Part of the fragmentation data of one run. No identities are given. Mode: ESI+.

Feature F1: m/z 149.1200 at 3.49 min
# other peaks [up to 20%]
132.004,121.028
# main peaks [over 20%]
73.065,59.049

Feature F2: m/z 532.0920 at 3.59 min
# other peaks [up to 20%]
300.941,288.996,263.102,263.017,262.268,248.257,245.123,212.015,205.837,167.048,99.949,86.009
# main peaks [over 20%]
335.003,291.012

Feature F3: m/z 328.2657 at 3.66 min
# other peaks [up to 20%]
286.219,233.123,187.973
# main peaks [over 20%]
167.033,98.984,75.026

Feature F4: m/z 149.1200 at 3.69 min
# other peaks [up to 20%]
132.004,121.028,105.033,104.009,74.068
# main peaks [over 20%]
73.065,59.049

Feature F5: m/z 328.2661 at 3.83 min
# other peaks [up to 20%]
304.231,286.220,117.073
# main peaks [over 20%]
167.034,98.984,75.026

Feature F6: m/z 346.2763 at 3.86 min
# other peaks [up to 20%]
287.222,242.229,117.073,93.036
# main peaks [over 20%]
304.229,286.219,167.034,75.026

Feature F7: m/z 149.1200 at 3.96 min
# other peaks [up to 20%]
132.003,130.966,105.033,104.008,74.068
# main peaks [over 20%]
121.028,73.065,59.049

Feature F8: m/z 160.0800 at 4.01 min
# other peaks [up to 20%]
141.958,136.042,133.065,131.049,127.979,92.052,72.937,56.942
# main peaks [over 20%]
118.032,113.964,97.969,75.026

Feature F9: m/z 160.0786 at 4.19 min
# other peaks [up to 20%]
141.958,136.043,133.064,127.979,92.052,75.026,74.042,72.937,72.044,56.942
# main peaks [over 20%]
118.032,113.963,97.969

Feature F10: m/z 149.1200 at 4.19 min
# other peaks [up to 20%]
130.966,122.019,113.940,105.033,104.008,89.940,84.959
# main peaks [over 20%]
132.003,121.028,73.065,59.049

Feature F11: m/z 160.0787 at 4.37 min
# other peaks [up to 20%]
141.958,136.042,133.064,131.049,127.979,92.052,75.026,72.937,56.942
# main peaks [over 20%]
118.032,113.963,97.969

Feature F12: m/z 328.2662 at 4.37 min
# other peaks [up to 20%]
286.220,236.984,117.073,93.036
# main peaks [over 20%]
98.984,75.026

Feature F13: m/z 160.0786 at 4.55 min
# other peaks [up to 20%]
141.958,136.042,133.065,131.049,127.979,92.052,72.937,56.942
# main peaks [over 20%]
118.032,113.964,97.969,75.026

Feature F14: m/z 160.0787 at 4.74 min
# other peaks [up to 20%]
141.958,136.042,133.065,127.979,74.042,72.937,56.942
# main peaks [over 20%]
118.032,113.964,97.969,92.052,75.026

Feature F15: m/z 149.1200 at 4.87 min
# other peaks [up to 20%]
131.049,130.966,122.019,113.940,105.033,104.009
# main peaks [over 20%]
132.004,121.028,73.065,59.049

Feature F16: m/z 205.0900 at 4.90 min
# other peaks [up to 20%]
205.087,163.940,163.075,145.929,141.959,128.951,113.964,96.961,87.044,57.070
# main peaks [over 20%]
149.023

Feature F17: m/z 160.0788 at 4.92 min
# other peaks [up to 20%]
141.958,136.043,133.065,131.049,127.979,92.052,74.042,72.937,56.942
# main peaks [over 20%]
118.032,113.964,97.969,75.026

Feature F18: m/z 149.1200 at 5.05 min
# other peaks [up to 20%]
130.966,122.019,105.033,104.009,84.960,74.068,65.039
# main peaks [over 20%]
132.003,121.028,73.065,59.049

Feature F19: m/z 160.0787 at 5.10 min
# other peaks [up to 20%]
141.958,136.042,133.065,131.049,127.979,92.052,74.042,72.937,56.942
# main peaks [over 20%]
118.032,113.964,97.969,75.026

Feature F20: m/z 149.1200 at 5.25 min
# other peaks [up to 20%]
130.966,122.019,105.033,104.009
# main peaks [over 20%]
132.003,121.028,73.065,59.049

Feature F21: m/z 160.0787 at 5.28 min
# other peaks [up to 20%]
141.958,136.042,133.065,127.979,92.052,74.042,72.937,56.942
# main peaks [over 20%]
118.032,113.963,97.969,75.026

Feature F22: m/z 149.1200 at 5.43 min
# other peaks [up to 20%]
130.966,122.019,105.033,104.008,74.068
# main peaks [over 20%]
132.003,121.028,73.065,59.049

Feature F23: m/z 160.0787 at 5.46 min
# other peaks [up to 20%]
141.958,136.042,133.065,127.979,92.052,75.026,74.042,72.937,56.942
# main peaks [over 20%]
118.032,113.964,97.969

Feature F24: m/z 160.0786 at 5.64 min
# other peaks [up to 20%]
141.958,136.042,133.065,131.049,127.979,92.052,72.937,56.942
# main peaks [over 20%]
118.032,113.964,97.969,75.026

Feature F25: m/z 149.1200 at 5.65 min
# other peaks [up to 20%]
132.003,122.019,105.033,104.008
# main peaks [over 20%]
121.028,73.065,59.049

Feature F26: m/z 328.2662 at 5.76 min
# other peaks [up to 20%]
286.219,157.084,153.018,117.073
# main peaks [over 20%]
98.984,75.026

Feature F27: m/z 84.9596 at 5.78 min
# main peaks [over 20%]
80.107,67.054,67.017,57.034,56.965

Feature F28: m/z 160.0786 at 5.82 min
# other peaks [up to 20%]
141.958,136.042,133.064,131.049,127.979,74.042,72.937,56.942
# main peaks [over 20%]
118.032,113.963,97.969,92.052,75.026

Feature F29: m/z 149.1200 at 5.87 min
# other peaks [up to 20%]
135.044,131.049,130.966,122.019,105.033,104.008,84.959,74.068
# main peaks [over 20%]
132.003,121.028,73.065,59.049

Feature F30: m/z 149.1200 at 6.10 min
# other peaks [up to 20%]
132.003,131.050,130.966,122.019,105.033,104.008
# main peaks [over 20%]
121.028,73.065,59.049

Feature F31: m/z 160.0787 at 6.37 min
# other peaks [up to 20%]
141.958,136.042,133.065,131.049,127.979,74.042,72.937,56.942
# main peaks [over 20%]
118.032,113.964,97.969,92.052,75.026

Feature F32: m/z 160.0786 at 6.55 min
# other peaks [up to 20%]
141.958,136.042,133.064,127.979,74.042,72.937,56.942
# main peaks [over 20%]
118.032,113.963,97.969,92.052,75.026

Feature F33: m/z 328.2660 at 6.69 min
# other peaks [up to 20%]
286.220,153.018,117.073,89.042
# main peaks [over 20%]
98.984,75.026

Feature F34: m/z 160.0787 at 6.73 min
# other peaks [up to 20%]
141.958,136.042,133.064,131.049,127.979,74.042,72.937,56.942
# main peaks [over 20%]
118.032,113.963,97.969,92.052,75.026

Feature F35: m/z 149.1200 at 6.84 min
# other peaks [up to 20%]
132.003,122.018,105.033,104.008,74.068
# main peaks [over 20%]
121.028,73.065,59.049

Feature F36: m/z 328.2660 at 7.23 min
# other peaks [up to 20%]
320.150,286.220,278.897,153.018,117.073,116.953,93.037,80.066
# main peaks [over 20%]
98.984,75.026

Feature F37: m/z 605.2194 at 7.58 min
# other peaks [up to 20%]
199.060,182.054,177.054,175.981,172.915,167.071,155.070,108.135,69.896
# main peaks [over 20%]
181.049,153.019

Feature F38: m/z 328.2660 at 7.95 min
# other peaks [up to 20%]
304.229,286.221,181.050,167.034,161.060,137.060,117.073,93.037
# main peaks [over 20%]
150.067,98.984,75.026

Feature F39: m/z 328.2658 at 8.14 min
# other peaks [up to 20%]
303.099,286.219,229.998,167.034,137.059,128.034
# main peaks [over 20%]
150.068,98.984,75.026

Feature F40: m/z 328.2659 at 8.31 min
# other peaks [up to 20%]
313.256,297.075,286.220,203.829,167.034,162.068,161.060,150.067,137.060,117.073,93.036
# main peaks [over 20%]
98.984,75.026

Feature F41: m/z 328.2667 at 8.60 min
# other peaks [up to 20%]
286.219,168.003,117.073
# main peaks [over 20%]
98.984,75.026

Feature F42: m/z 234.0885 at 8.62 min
# other peaks [up to 20%]
218.110,204.078,203.071,173.059,170.074,163.112,158.072,157.064,130.078,101.060
# main peaks [over 20%]
217.107,173.081,155.070,111.044

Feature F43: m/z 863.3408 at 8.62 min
# other peaks [up to 20%]
444.170,251.117,181.086,177.055,167.070,149.059
# main peaks [over 20%]
443.168,250.115,249.112,209.080,197.081

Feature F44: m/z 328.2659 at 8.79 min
# other peaks [up to 20%]
296.067,279.064,229.893,137.060,105.969,78.971
# main peaks [over 20%]
311.090,98.984,75.026

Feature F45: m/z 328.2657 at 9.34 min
# other peaks [up to 20%]
315.970,286.220,244.018,163.075,162.100,138.063,133.064,125.954
# main peaks [over 20%]
137.060,98.984,75.026

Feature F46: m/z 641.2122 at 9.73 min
# other peaks [up to 20%]
201.054,181.049,171.029,167.070,127.039,97.028
# main peaks [over 20%]
153.018

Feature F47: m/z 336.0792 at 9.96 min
# other peaks [up to 20%]
336.079,317.066,274.078,260.067,258.052,182.053,154.058,107.049
# main peaks [over 20%]
320.051,273.075,181.049,167.070,153.054,151.039

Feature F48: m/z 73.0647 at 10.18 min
# other peaks [up to 20%]
57.870
# main peaks [over 20%]
73.065

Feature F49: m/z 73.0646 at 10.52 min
# other peaks [up to 20%]
60.099
# main peaks [over 20%]
73.065

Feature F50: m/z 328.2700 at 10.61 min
# other peaks [up to 20%]
304.230,286.219,117.073,107.049,98.984,93.037,89.041
# main peaks [over 20%]
75.026

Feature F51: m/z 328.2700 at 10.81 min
# other peaks [up to 20%]
304.229,286.219,117.073,98.984,93.037,89.042
# main peaks [over 20%]
75.026

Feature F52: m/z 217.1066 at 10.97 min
# other peaks [up to 20%]
133.929,111.117,101.059,83.049,69.070
# main peaks [over 20%]
217.105,173.081,155.070,111.044

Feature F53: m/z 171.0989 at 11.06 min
# other peaks [up to 20%]
153.091,131.052,125.095,111.080,111.044,107.085,93.070,89.071,84.044,72.044,69.070,62.890
# main peaks [over 20%]
171.099

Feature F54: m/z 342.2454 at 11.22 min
# other peaks [up to 20%]
151.906,137.059,117.073,109.101,93.036,80.877
# main peaks [over 20%]
301.141,163.075,105.033,75.026

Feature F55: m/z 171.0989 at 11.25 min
# other peaks [up to 20%]
131.053,130.050,125.096,111.080,107.085,97.107,97.101,95.086,89.071,83.085,72.044,69.070,64.986
# main peaks [over 20%]
171.099

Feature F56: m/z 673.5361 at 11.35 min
# other peaks [up to 20%]
328.265,304.230,93.036
# main peaks [over 20%]
286.220,117.073,75.026

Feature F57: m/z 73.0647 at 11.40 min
# other peaks [up to 20%]
64.429
# main peaks [over 20%]
73.065

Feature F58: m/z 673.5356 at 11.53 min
# other peaks [up to 20%]
328.267,304.229,93.036
# main peaks [over 20%]
286.220,117.073,75.026

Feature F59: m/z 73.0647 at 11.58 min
# other peaks [up to 20%]
70.121,67.656
# main peaks [over 20%]
73.065

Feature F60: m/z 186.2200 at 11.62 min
# other peaks [up to 20%]
169.097,144.982,144.065,103.956,95.032,77.022,57.070
# main peaks [over 20%]
186.221,168.102,167.100,145.059,143.063,75.026,69.045

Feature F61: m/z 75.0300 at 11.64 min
# main peaks [over 20%]
71.484,53.408,52.469

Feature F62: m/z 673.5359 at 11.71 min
# other peaks [up to 20%]
328.265,304.230,93.036
# main peaks [over 20%]
286.219,117.073,75.026

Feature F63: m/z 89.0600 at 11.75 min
# main peaks [over 20%]
89.060,72.044,70.065,61.029

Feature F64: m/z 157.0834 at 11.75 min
# other peaks [up to 20%]
116.070,115.964,75.026,74.938,62.021
# main peaks [over 20%]
157.083

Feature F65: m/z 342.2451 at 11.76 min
# other peaks [up to 20%]
310.241,166.870,128.913,93.037,65.069
# main peaks [over 20%]
301.141,117.073,75.026

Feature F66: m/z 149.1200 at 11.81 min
# other peaks [up to 20%]
121.028,105.034,74.068
# main peaks [over 20%]
73.065,59.049

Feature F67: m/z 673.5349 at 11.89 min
# other peaks [up to 20%]
328.266,304.229,93.036,89.042
# main peaks [over 20%]
286.219,117.073,75.026

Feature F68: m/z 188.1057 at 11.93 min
# other peaks [up to 20%]
173.083,147.931,106.904,105.954,82.050
# main peaks [over 20%]
145.059,75.026,69.045

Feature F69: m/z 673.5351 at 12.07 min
# other peaks [up to 20%]
328.266,304.229,93.037
# main peaks [over 20%]
286.219,117.073,75.026

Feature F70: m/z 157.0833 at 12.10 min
# other peaks [up to 20%]
132.938,111.058,102.091,60.915
# main peaks [over 20%]
157.083

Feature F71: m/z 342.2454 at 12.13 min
# other peaks [up to 20%]
196.799,155.202
# main peaks [over 20%]
301.139,117.073,75.026

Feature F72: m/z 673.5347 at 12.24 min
# other peaks [up to 20%]
328.266,304.230,286.219,93.037
# main peaks [over 20%]
117.073,75.026

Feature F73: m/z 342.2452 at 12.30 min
# other peaks [up to 20%]
256.209,162.043,117.073,93.036,89.042
# main peaks [over 20%]
301.140,75.026

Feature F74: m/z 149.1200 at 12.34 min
# other peaks [up to 20%]
121.028
# main peaks [over 20%]
73.065,59.049

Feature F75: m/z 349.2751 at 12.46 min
# other peaks [up to 20%]
340.325,231.214,197.198,126.947,120.103,76.025
# main peaks [over 20%]
288.221,230.212,77.023,75.026

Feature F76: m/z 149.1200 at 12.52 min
# main peaks [over 20%]
73.065,59.049

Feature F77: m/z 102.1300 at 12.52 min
# other peaks [up to 20%]
74.096,60.045,59.060,58.065
# main peaks [over 20%]
102.128

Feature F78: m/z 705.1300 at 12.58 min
# other peaks [up to 20%]
328.266,286.219,226.180,93.037,76.025
# main peaks [over 20%]
117.073,75.026

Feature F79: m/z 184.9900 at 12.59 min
# other peaks [up to 20%]
169.078,75.026,69.045
# main peaks [over 20%]
167.100,143.063

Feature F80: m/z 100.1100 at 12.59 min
# other peaks [up to 20%]
60.044,55.055
# main peaks [over 20%]
100.112,83.085,59.061

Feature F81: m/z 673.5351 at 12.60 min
# other peaks [up to 20%]
328.267,304.230,286.220,93.037
# main peaks [over 20%]
117.073,75.026

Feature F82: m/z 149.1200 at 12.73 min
# other peaks [up to 20%]
127.904,121.028,105.104
# main peaks [over 20%]
73.065,59.049

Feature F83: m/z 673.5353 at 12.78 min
# other peaks [up to 20%]
328.266,304.230,286.219,93.037
# main peaks [over 20%]
117.073,75.026

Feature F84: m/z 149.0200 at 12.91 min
# other peaks [up to 20%]
121.041,121.028,105.954
# main peaks [over 20%]
149.023,73.065,59.049

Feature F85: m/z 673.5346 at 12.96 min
# other peaks [up to 20%]
328.266,304.230,286.219,93.036,89.041
# main peaks [over 20%]
117.073,75.026

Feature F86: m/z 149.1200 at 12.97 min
# other peaks [up to 20%]
121.028,64.063
# main peaks [over 20%]
73.065,59.049

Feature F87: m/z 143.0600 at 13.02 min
# other peaks [up to 20%]
75.026,67.932
# main peaks [over 20%]
143.063,69.045

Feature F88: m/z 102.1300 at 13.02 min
# other peaks [up to 20%]
74.096,59.061,56.068
# main peaks [over 20%]
102.128

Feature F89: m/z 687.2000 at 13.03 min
# main peaks [over 20%]
361.025,360.028,359.027,357.066,356.069,343.016,342.017,341.017,328.266,286.220,226.180,221.084,149.045,117.073

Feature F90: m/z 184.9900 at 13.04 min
# other peaks [up to 20%]
169.079,75.026,69.045
# main peaks [over 20%]
167.100,143.063

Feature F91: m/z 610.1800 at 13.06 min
# other peaks [up to 20%]
509.721,436.242,410.377,356.070,286.012,149.057,112.842
# main peaks [over 20%]
355.068,285.009,281.052,268.978,221.084,149.045,73.047

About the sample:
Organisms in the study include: Bacteria, Fungi
Mass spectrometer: Q Exactive Plus
Method: reverse phase LC-MS/MS, Q Exactive Plus
Extract: 50% methanol soak
Material: wood shavings extract
Project: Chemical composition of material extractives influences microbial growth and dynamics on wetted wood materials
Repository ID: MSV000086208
